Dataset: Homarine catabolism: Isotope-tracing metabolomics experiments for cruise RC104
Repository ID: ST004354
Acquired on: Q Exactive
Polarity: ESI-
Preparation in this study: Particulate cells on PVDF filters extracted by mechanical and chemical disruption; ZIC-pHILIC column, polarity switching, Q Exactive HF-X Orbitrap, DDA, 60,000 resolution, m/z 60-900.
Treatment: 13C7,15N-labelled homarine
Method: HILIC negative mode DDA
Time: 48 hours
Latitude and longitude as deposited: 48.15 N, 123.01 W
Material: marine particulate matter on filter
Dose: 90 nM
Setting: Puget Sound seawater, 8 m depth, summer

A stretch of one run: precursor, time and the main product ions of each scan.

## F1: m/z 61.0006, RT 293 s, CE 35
60.992 : 999

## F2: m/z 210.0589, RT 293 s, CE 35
63.961 : 129, 64.969 : 201, 79.980 : 17, 92.049 : 131, 141.001 : 750, 146.097 : 26, 156.012 : 735, 210.059 : 999

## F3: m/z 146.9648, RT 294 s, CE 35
61.987 : 999, 65.013 : 21, 119.024 : 31

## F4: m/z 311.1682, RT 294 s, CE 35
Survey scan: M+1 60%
56.995 : 28, 59.984 : 12, 87.979 : 11, 166.053 : 33, 183.011 : 195, 184.019 : 28, 188.939 : 118, 204.913 : 53, 206.949 : 38, 223.912 : 18, 250.940 : 13, 311.169 : 999

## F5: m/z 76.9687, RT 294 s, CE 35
59.966 : 39, 59.984 : 29, 76.969 : 999

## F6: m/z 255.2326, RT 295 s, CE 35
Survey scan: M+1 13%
255.233 : 999

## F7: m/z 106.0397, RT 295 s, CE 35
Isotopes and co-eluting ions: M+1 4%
59.995 : 25, 63.992 : 7, 64.018 : 139, 65.013 : 150, 75.910 : 10, 82.043 : 7, 93.995 : 7, 104.009 : 8, 106.040 : 999

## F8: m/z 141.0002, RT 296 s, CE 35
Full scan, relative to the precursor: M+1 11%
63.961 : 329, 74.993 : 999, 79.011 : 44, 79.024 : 51, 88.876 : 46, 93.033 : 77, 96.976 : 61, 141.001 : 224

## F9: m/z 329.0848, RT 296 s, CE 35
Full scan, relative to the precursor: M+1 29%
58.038 : 166, 61.987 : 999, 67.071 : 159, 73.931 : 164, 134.046 : 191, 139.173 : 150, 140.965 : 190, 246.929 : 470, 262.905 : 442, 280.309 : 218, 288.885 : 211, 316.045 : 201

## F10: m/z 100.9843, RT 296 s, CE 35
56.021 : 272, 56.995 : 999, 58.029 : 462, 60.992 : 548, 74.993 : 899, 84.950 : 390

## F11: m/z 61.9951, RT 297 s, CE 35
60.992 : 6, 61.987 : 999, 61.995 : 339

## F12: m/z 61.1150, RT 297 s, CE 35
60.992 : 999

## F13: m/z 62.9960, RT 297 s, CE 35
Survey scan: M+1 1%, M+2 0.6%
62.996 : 999

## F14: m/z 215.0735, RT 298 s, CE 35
64.969 : 7, 65.957 : 123, 66.965 : 243, 86.885 : 5, 92.049 : 27, 93.053 : 30, 101.903 : 5, 114.935 : 10, 127.006 : 5, 138.039 : 29, 139.042 : 16, 142.996 : 42, 143.002 : 6, 144.000 : 56, 144.008 : 54, 147.100 : 83, 149.115 : 131, 158.007 : 21, 159.011 : 22, 171.019 : 14, 172.003 : 8, 215.074 : 999

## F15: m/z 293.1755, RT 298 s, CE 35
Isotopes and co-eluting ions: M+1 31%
61.987 : 51, 71.013 : 74, 96.959 : 29, 192.115 : 63, 218.013 : 32, 218.026 : 50, 220.146 : 466, 221.154 : 999, 236.105 : 801, 293.177 : 286

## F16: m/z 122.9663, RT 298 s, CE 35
56.995 : 475, 58.029 : 246, 59.984 : 200, 64.018 : 148, 65.013 : 165, 68.046 : 118, 70.013 : 110, 79.029 : 152, 81.045 : 999, 82.028 : 260

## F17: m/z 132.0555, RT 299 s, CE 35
64.018 : 82, 65.013 : 88, 67.029 : 806, 74.052 : 67, 77.013 : 132, 81.045 : 259, 91.029 : 999, 93.000 : 132, 105.045 : 345, 108.907 : 73, 122.020 : 83, 132.056 : 987

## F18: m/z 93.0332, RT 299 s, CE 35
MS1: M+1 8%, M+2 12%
51.074 : 6, 59.966 : 8, 65.013 : 18, 65.038 : 21, 65.997 : 15, 73.010 : 54, 74.989 : 69, 76.969 : 8, 79.004 : 7, 93.033 : 999

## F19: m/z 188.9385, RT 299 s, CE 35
56.995 : 949, 59.984 : 180, 65.013 : 51, 81.033 : 23, 82.040 : 30, 82.953 : 74, 83.049 : 52, 85.972 : 20, 102.055 : 20, 106.040 : 73, 130.856 : 19, 147.067 : 87, 162.959 : 40, 188.939 : 999

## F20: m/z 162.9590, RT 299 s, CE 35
56.995 : 999, 61.987 : 53, 75.007 : 50, 78.918 : 23, 81.044 : 20, 82.040 : 72, 95.060 : 42, 116.074 : 21, 118.991 : 25, 120.043 : 36, 120.056 : 43, 121.051 : 362, 122.966 : 399, 135.044 : 23, 136.050 : 93, 140.977 : 257, 162.959 : 72

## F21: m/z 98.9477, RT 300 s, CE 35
82.953 : 25, 98.948 : 999

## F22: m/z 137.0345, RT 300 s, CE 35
56.014 : 34, 65.997 : 83, 67.001 : 31, 90.986 : 32, 93.045 : 999, 95.028 : 36, 108.020 : 34, 108.032 : 54, 108.038 : 76, 109.036 : 192, 109.039 : 48, 137.034 : 265

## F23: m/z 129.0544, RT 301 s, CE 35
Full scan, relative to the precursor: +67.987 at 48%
59.013 : 305, 73.028 : 324, 83.049 : 781, 85.065 : 556, 111.044 : 511, 129.054 : 999

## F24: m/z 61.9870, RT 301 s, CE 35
60.992 : 6, 61.987 : 999, 61.995 : 331

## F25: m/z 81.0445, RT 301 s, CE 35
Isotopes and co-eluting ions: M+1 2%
64.018 : 61, 65.013 : 209, 81.045 : 999

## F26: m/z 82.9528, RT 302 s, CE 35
66.958 : 54, 82.953 : 999

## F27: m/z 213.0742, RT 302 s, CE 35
63.961 : 92, 64.969 : 202, 65.968 : 13, 66.965 : 8, 79.956 : 5, 92.049 : 29, 93.053 : 34, 136.043 : 24, 137.046 : 17, 141.001 : 33, 142.004 : 46, 146.097 : 9, 147.100 : 63, 148.112 : 12, 149.115 : 110, 156.011 : 15, 157.015 : 20, 213.078 : 999

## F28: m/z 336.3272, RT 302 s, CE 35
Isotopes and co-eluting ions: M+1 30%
58.029 : 47, 63.884 : 19, 89.973 : 17, 174.887 : 17, 219.966 : 63, 254.906 : 25, 274.880 : 23, 317.891 : 29, 336.327 : 999

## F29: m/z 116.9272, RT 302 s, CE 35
73.028 : 26, 79.901 : 12, 90.008 : 28, 99.925 : 221, 116.927 : 999

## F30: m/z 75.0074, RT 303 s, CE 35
54.009 : 47, 55.768 : 46, 59.966 : 726, 66.091 : 43, 66.841 : 54, 66.862 : 52, 72.830 : 55, 75.008 : 999

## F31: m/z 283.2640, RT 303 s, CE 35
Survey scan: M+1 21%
283.264 : 999

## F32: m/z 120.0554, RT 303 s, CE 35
54.044 : 20, 61.987 : 67, 79.029 : 52, 79.956 : 19, 83.904 : 18, 93.008 : 28, 105.949 : 23, 120.056 : 999

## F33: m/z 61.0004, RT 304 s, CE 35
60.992 : 999

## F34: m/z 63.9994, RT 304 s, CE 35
52.947 : 28, 57.071 : 24, 63.999 : 999

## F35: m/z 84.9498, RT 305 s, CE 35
68.955 : 49, 84.950 : 999

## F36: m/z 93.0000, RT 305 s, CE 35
57.984 : 5, 59.966 : 30, 65.013 : 20, 65.038 : 13, 65.997 : 14, 66.034 : 6, 70.992 : 6, 73.010 : 42, 74.990 : 194, 75.961 : 22, 76.969 : 26, 93.000 : 999

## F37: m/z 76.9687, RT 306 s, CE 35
59.966 : 33, 59.984 : 37, 76.969 : 999

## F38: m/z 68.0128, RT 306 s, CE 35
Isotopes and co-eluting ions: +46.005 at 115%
50.002 : 389, 50.609 : 13, 52.179 : 14, 60.303 : 12, 65.997 : 37, 68.013 : 999

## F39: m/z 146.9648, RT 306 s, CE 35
61.987 : 999, 91.029 : 22, 105.045 : 24, 119.024 : 34

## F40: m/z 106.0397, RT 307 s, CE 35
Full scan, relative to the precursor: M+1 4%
59.995 : 15, 64.018 : 116, 65.013 : 148, 77.883 : 6, 79.029 : 10, 106.040 : 999

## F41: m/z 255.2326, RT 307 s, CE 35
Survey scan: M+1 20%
255.233 : 999

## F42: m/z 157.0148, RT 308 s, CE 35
65.013 : 32, 74.993 : 89, 78.972 : 41, 79.956 : 12, 79.980 : 55, 90.970 : 248, 91.029 : 16, 92.049 : 132, 93.053 : 574, 113.060 : 18, 113.096 : 11, 115.029 : 36, 130.040 : 125, 134.972 : 20, 157.015 : 999

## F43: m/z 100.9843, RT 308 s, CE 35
56.995 : 999, 58.029 : 518, 60.992 : 645, 67.004 : 271, 74.993 : 555

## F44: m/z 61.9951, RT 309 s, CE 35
60.992 : 6, 61.987 : 999, 61.995 : 313

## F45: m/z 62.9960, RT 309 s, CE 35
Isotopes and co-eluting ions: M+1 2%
62.996 : 999

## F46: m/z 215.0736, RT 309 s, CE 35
64.969 : 7, 65.957 : 113, 66.965 : 209, 92.049 : 33, 93.053 : 32, 126.904 : 12, 128.034 : 6, 136.023 : 6, 138.039 : 23, 139.042 : 17, 142.996 : 30, 144.000 : 42, 144.008 : 40, 147.100 : 67, 149.116 : 122, 151.123 : 7, 153.091 : 7, 158.007 : 19, 159.011 : 14, 171.102 : 6, 172.003 : 9, 215.074 : 999

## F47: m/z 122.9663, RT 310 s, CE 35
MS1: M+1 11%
56.995 : 383, 57.069 : 81, 58.029 : 165, 59.984 : 134, 64.018 : 124, 79.956 : 90, 81.045 : 999, 82.029 : 308, 82.040 : 105, 95.060 : 220

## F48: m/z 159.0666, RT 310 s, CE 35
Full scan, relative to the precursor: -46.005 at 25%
50.050 : 36, 61.987 : 151, 65.013 : 157, 74.993 : 72, 78.918 : 999, 91.029 : 44, 93.053 : 122, 97.028 : 36, 97.065 : 62, 106.040 : 136, 113.096 : 70, 115.075 : 91, 118.040 : 83, 118.941 : 512, 119.048 : 89, 132.056 : 135, 136.952 : 106, 159.066 : 299

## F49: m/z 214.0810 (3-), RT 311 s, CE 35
63.961 : 53, 64.969 : 121, 65.957 : 373, 66.965 : 999, 92.049 : 293, 136.023 : 46, 138.038 : 199, 142.996 : 289, 146.097 : 414, 148.112 : 898, 150.119 : 101, 158.007 : 162, 214.080 : 940

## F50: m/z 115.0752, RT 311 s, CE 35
59.013 : 83, 71.013 : 54, 71.049 : 773, 73.040 : 120, 97.028 : 131, 115.075 : 999

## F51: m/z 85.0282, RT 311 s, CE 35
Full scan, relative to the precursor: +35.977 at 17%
68.955 : 959, 85.028 : 999

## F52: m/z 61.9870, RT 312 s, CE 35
60.992 : 5, 61.987 : 999, 61.995 : 274

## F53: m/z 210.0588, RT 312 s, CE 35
63.961 : 156, 64.969 : 164, 68.049 : 15, 91.042 : 14, 92.049 : 95, 141.001 : 710, 146.096 : 27, 156.012 : 627, 156.056 : 16, 183.066 : 34, 210.059 : 999

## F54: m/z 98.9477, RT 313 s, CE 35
66.938 : 7, 82.950 : 6, 82.953 : 33, 98.948 : 999

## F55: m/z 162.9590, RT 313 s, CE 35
56.995 : 999, 61.987 : 74, 66.008 : 23, 75.007 : 45, 78.918 : 26, 82.040 : 62, 89.041 : 23, 118.991 : 28, 121.051 : 284, 122.966 : 381, 135.044 : 32, 136.051 : 47, 140.977 : 290, 162.959 : 133

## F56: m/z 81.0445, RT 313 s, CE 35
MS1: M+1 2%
64.018 : 60, 65.013 : 182, 81.045 : 999

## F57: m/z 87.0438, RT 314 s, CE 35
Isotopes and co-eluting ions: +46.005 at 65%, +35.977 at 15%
59.990 : 36, 69.038 : 39, 69.042 : 40, 72.089 : 46, 87.044 : 999

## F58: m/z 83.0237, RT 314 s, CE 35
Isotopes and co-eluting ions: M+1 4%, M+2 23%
66.958 : 275, 83.024 : 999

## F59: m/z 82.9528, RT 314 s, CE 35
66.958 : 53, 82.953 : 999

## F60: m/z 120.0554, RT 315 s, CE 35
61.987 : 118, 65.997 : 27, 95.043 : 30, 103.919 : 37, 105.032 : 25, 120.056 : 999
